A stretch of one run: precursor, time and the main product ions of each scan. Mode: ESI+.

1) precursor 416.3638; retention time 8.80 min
95.0862   0.026, 122.0729   0.040, 123.0800   0.117, 135.0804   0.024, 150.0671   0.159
151.0751   0.949, 152.0787   0.091, 164.0825   0.028, 165.0897   0.029, 176.0821   0.022
177.0900   0.100, 191.1046   0.164, 205.1201   0.047, 416.3644   1.000

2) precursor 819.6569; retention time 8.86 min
227.2003   0.862, 228.2034   0.126, 255.2314   1.000, 256.2344   0.175, 283.2632   0.984
284.2658   0.183, 311.2938   0.735, 312.2976   0.177

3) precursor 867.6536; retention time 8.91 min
227.1980   0.018, 255.2316   0.021, 256.2359   0.015, 283.2639   0.009, 309.2809   0.033
310.2773   0.017, 311.2914   0.017, 338.3068   0.006, 585.3992   0.007, 639.4423   0.008
649.4800   0.006, 863.7053   0.018, 864.5591   0.005, 864.7123   0.077, 865.7173   0.040
867.6530   1.000

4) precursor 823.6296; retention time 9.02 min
227.2002   0.013, 255.2318   0.024, 256.2339   0.019, 283.2625   0.016, 309.2785   0.009
310.2810   0.010, 311.2928   0.032, 541.3630   0.007, 819.6732   0.014, 820.6875   0.236
821.6907   0.102, 823.6276   1.000

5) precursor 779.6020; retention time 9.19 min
121.0645   0.008, 133.0863   0.009, 207.1357   0.006, 228.2090   0.011, 255.2270   0.027
283.1684   0.006, 283.2595   0.020, 309.2737   0.012, 310.2822   0.015, 311.2920   0.010
312.2929   0.011, 351.0314   0.006, 508.4998   0.007, 776.6635   0.171, 777.5066   0.011
777.5699   0.011, 777.6707   0.038, 779.6017   1.000

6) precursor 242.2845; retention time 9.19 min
242.2852   1.000

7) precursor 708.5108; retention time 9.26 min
233.0389   0.051, 251.0465   0.121, 283.2623   0.046, 327.0765   0.437, 383.1383   0.230
384.1434   0.042, 439.2029   0.584, 440.2057   0.115, 495.2653   1.000, 496.2692   0.355
551.3292   0.314, 552.3344   0.097, 607.3896   0.235, 608.3845   0.089, 663.4533   0.966
664.4543   0.412, 665.4608   0.110, 708.5098   0.214

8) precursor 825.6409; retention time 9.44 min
283.2624   0.023, 284.2673   0.012, 569.3936   0.007, 821.5425   0.005, 821.6838   0.009
822.6853   0.005, 823.5376   0.010, 825.6428   1.000

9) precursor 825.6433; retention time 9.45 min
283.2611   0.021, 284.2683   0.010, 821.6855   0.006, 825.6440   1.000

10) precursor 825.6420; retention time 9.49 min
283.2615   0.016, 284.2656   0.011, 569.4059   0.007, 821.6907   0.007, 825.6427   1.000

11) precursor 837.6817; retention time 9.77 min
311.2948   0.010, 312.2999   0.006, 554.4197   0.005, 837.6801   1.000

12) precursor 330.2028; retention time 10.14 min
84.0485   0.157, 124.0868   1.000, 148.0880   0.302, 165.1005   0.068, 166.0943   0.068
177.1117   0.128, 190.0934   0.100, 204.8890   0.167, 205.0265   0.089, 207.1248   0.900
208.1267   0.178, 218.8959   0.132, 219.0349   0.178, 230.1390   0.285, 231.1432   0.096
284.9063   0.100, 308.9028   0.160, 328.2636   0.125

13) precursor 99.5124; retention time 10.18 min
88.0036   0.478, 89.0016   0.213, 96.0175   0.195, 97.0098   1.000, 97.0811   0.040

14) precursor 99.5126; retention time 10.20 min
87.0058   0.067, 88.0043   0.258, 92.9485   0.065, 96.0093   0.278, 96.9836   0.132
97.0106   1.000, 98.0098   0.114

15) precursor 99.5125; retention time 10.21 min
74.9365   0.115, 78.9982   0.051, 87.0037   0.136, 88.0052   0.180, 92.9470   0.036
96.0087   0.044, 97.0090   1.000, 98.0057   0.056

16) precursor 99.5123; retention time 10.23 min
85.9422   0.096, 87.0040   0.395, 88.0060   0.379, 89.0020   0.135, 90.9458   0.052
92.9501   0.122, 96.0104   0.273, 97.0088   1.000, 97.8942   0.052, 98.0077   0.325

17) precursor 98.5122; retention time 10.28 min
77.9986   0.167, 87.0047   1.000, 96.0109   0.897, 97.0100   0.377

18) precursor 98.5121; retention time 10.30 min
86.9919   0.091, 96.0097   1.000

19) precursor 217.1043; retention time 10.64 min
136.9509   0.062, 146.9591   0.088, 148.8947   0.103, 153.9348   0.069, 159.9657   0.097
173.0823   0.044, 174.9589   0.088, 175.9690   0.125, 177.8846   0.091, 179.8830   0.091
185.8977   0.094, 188.1253   0.081, 194.9800   0.066, 206.9448   0.091, 212.9158   0.059
217.1045   1.000

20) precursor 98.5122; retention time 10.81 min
86.0073   0.291, 87.0044   1.000, 89.9565   0.086, 90.9479   0.135, 95.0147   0.172
96.0092   0.647

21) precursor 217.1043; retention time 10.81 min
146.9552   0.141, 151.9358   0.125, 175.9779   0.059, 183.9183   0.129, 186.9395   0.106
187.9176   0.094, 192.0207   0.118, 194.9446   0.212, 195.1058   0.110, 202.9697   0.067
214.9225   0.106, 217.1011   1.000

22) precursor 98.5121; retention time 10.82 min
86.0065   0.281, 87.0047   0.405, 90.9474   0.056, 95.0138   0.089, 96.0095   1.000

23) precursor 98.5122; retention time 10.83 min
74.9513   0.122, 87.0036   1.000, 90.9469   0.124, 96.0104   0.418

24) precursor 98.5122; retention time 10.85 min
81.0195   0.090, 86.0092   0.096, 87.0032   0.351, 96.0097   1.000

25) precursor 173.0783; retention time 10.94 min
84.9427   0.087, 90.9018   0.095, 102.9719   0.106, 115.9746   0.133, 122.0181   0.179
125.9605   0.095, 128.9895   0.213, 131.9296   0.103, 131.9505   0.106, 132.0083   0.087
141.9556   0.163, 142.9664   0.110, 148.9763   0.620, 149.9422   0.099, 150.0146   1.000
156.9764   0.099, 167.9502   0.122, 173.0763   0.502

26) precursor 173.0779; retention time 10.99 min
84.9576   0.251, 109.1469   0.124, 112.9557   0.194, 115.9501   0.102, 117.9775   0.088
125.9596   0.166, 128.9485   0.106, 130.9675   0.290, 131.9286   0.205, 137.9539   0.099
143.9736   0.156, 144.9825   0.124, 148.9778   0.516, 149.9441   0.194, 150.0129   0.657
151.9431   0.110, 156.9659   0.106, 173.0764   1.000

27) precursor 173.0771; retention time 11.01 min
88.0119   0.129, 104.0065   0.185, 107.9496   0.129, 110.9745   0.203, 118.9467   0.168
125.9598   0.151, 131.9314   0.220, 132.0025   0.198, 141.9564   0.121, 148.9767   0.341
149.9405   0.306, 150.0139   0.939, 154.9636   0.164, 155.9763   0.125, 161.9765   0.129
164.0846   0.267, 167.9753   0.185, 173.0778   1.000

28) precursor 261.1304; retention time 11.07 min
84.9463   0.093, 98.1173   0.052, 139.9864   0.137, 151.0062   0.113, 174.8727   0.117
204.9458   0.055, 208.8923   0.144, 209.8976   0.103, 214.9297   0.148, 218.9826   0.093
219.9308   0.052, 221.0123   0.072, 236.9120   0.103, 238.9501   0.089, 254.9417   0.089
255.9086   0.045, 261.1299   1.000

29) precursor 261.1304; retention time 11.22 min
157.0778   0.085, 157.8987   0.091, 168.9238   0.105, 178.9207   0.121, 181.2205   0.050
213.8864   0.044, 214.9282   0.113, 226.8804   0.096, 236.8411   0.050, 254.9598   0.072
259.1151   0.094, 261.1314   1.000

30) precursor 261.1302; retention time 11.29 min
96.9884   0.071, 122.9730   0.089, 196.9129   0.098, 214.9331   0.077, 219.9308   0.071
226.9679   0.129, 237.9561   0.126, 255.9043   0.058, 261.1281   1.000

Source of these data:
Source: Homo sapiens
Mass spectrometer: maXis
Extract: 90% ethanol-water
Material: feces (swab extract)
Data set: AMG Veg 500 09222016
Keywords: fecal, American Gut, plant eaters
Repository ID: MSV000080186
